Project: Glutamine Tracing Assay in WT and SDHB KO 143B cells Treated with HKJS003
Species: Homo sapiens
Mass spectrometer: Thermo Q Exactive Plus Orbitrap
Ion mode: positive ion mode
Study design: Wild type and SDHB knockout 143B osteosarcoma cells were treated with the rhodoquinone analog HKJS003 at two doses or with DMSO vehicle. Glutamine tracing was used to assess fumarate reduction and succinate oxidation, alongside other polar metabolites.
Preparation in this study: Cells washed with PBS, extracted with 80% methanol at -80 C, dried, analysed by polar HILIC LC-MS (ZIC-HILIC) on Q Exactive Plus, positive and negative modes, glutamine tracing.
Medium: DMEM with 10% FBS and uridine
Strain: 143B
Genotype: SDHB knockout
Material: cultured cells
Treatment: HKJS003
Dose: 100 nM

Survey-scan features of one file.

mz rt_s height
89.108 288 7.3e4
144.175 288 6.8e4
383.217 288 5.0e4
178.087 290 3.9e5
166.101 290 3.1e5
166.105 290 1.9e5
196.111 290 1.9e5
298.115 290 1.2e5
259.069 290 1.2e5
226.082 290 1.1e5
787.604 290 1.0e5
788.613 290 9.8e4
251.054 290 8.4e4
217.118 290 6.0e4
235.080 291 3.3e5
102.047 291 2.6e5
218.093 291 2.6e5
166.074 291 2.4e5
119.073 291 2.4e5
166.068 291 2.1e5
161.108 291 1.9e5
318.300 291 1.8e5
120.090 291 1.8e5
120.123 291 1.5e5
404.218 291 1.2e5
762.592 291 1.2e5
146.118 291 9.1e4
215.158 291 8.9e4
193.134 291 8.8e4
316.285 291 8.8e4
83.061 293 5.5e5
89.055 293 3.2e5
148.076 293 3.0e5
328.139 293 2.3e5
77.039 293 1.9e5
244.064 293 1.8e5
276.127 293 1.3e5
105.045 293 1.2e5
93.070 293 1.1e5
126.092 293 1.0e5
774.637 293 8.7e4
252.049 293 8.6e4
732.553 293 8.2e4
187.108 293 8.0e4
400.244 293 7.2e4
184.073 293 6.5e4
136.064 293 6.2e4
270.109 293 5.7e4
786.600 294 2.2e5
172.076 294 1.8e5
387.085 294 1.7e5
478.147 294 1.2e5
214.099 294 1.1e5
304.059 294 1.1e5
409.067 294 9.5e4
104.062 294 8.9e4
99.056 294 8.2e4
125.082 294 5.9e4
267.059 295 3.8e5
105.070 295 2.8e5
350.121 295 2.0e5
132.081 295 1.2e5
189.123 295 1.1e5
531.408 295 1.0e5
772.622 295 8.8e4
351.133 295 8.6e4
213.094 295 6.3e4
146.154 295 4.9e4
241.155 297 4.8e5
188.068 297 3.8e5
454.120 297 3.0e5
746.605 297 2.0e5
761.588 297 1.6e5
276.144 297 1.4e5
195.088 297 1.4e5
449.010 297 1.1e5
186.124 297 9.8e4
127.087 297 9.5e4
227.139 297 8.6e4
140.986 298 1.1e5
92.058 298 7.6e4
160.079 298 7.2e4
329.182 298 6.4e4
344.228 298 5.4e4
146.165 300 5.6e5
294.155 300 4.5e5
316.137 300 2.2e5
236.073 300 2.1e5
194.085 300 2.1e5
105.045 300 1.2e5
214.065 300 1.2e5
261.121 300 1.1e5
113.035 300 9.1e4
168.978 300 7.7e4
424.363 300 6.0e4
313.176 300 5.7e4
121.078 301 2.5e5
358.228 301 1.6e5
226.024 301 1.2e5
255.145 301 1.2e5
144.066 301 9.4e4
120.095 301 8.1e4
175.108 301 7.6e4
87.092 301 7.5e4
143.082 301 5.3e4
168.066 301 5.2e4
209.069 301 4.7e4
106.087 301 4.3e4
229.155 303 2.8e5
185.129 303 4.5e4
73.077 303 3.8e4
133.064 303 3.7e4
162.076 303 3.0e4
129.102 304 5.4e5
397.111 304 9.4e4
183.088 304 9.2e4
421.138 304 4.5e4
160.079 304 3.8e4
138.066 304 3.6e4
476.307 304 2.8e4
250.043 306 1.1e5
124.041 306 6.1e4
405.200 306 5.8e4
684.203 306 4.6e4
142.159 306 4.5e4
105.111 306 4.3e4
150.092 306 3.4e4
393.298 306 3.0e4
189.074 307 1.0e5
289.041 307 5.8e4
377.326 307 3.3e4
206.040 307 3.2e4
137.059 307 3.0e4
146.165 308 5.5e5
139.040 308 1.8e5
133.099 308 1.4e5
114.055 308 1.0e5
284.197 308 7.1e4
117.139 308 5.6e4
536.374 308 2.9e4
159.100 308 2.9e4
137.065 308 2.7e4
170.081 310 4.7e5
128.954 310 2.7e5
200.176 310 2.2e5
113.054 310 1.2e5
152.071 310 1.0e5
158.986 310 8.1e4
168.069 310 7.2e4
313.321 310 6.9e4
139.018 310 6.6e4
120.102 310 6.3e4
359.231 310 4.9e4
702.536 310 4.1e4
141.051 310 3.5e4
95.086 310 3.2e4
196.133 310 3.0e4
212.033 310 2.9e4
251.077 311 1.4e5
455.189 311 1.2e5
144.928 311 1.0e5
456.185 311 9.3e4
266.054 311 7.4e4
158.165 311 3.8e4
162.019 311 3.4e4
250.080 313 3.0e5
140.037 313 1.2e5
186.076 313 5.4e4
122.085 313 3.7e4
336.311 313 3.5e4
295.151 313 3.2e4
150.113 313 3.0e4
151.035 313 2.9e4
114.045 313 2.8e4
118.089 314 1.6e5
229.095 314 9.4e4
216.058 314 8.2e4
159.028 314 8.0e4
161.022 314 6.0e4
118.082 314 5.8e4
759.222 314 3.1e4
190.032 314 2.8e4
267.051 314 2.7e4
72.081 316 3.9e5
262.165 316 2.0e5
170.096 316 6.7e4
164.038 316 5.0e4
232.096 316 4.6e4
146.027 316 4.2e4
164.107 316 4.0e4
289.274 316 3.5e4
126.055 316 3.1e4
210.114 317 5.4e5
192.090 317 1.8e5
140.082 317 6.4e4
102.055 317 5.1e4
377.229 317 3.8e4
286.090 317 3.7e4
104.037 317 3.2e4
153.077 317 3.1e4
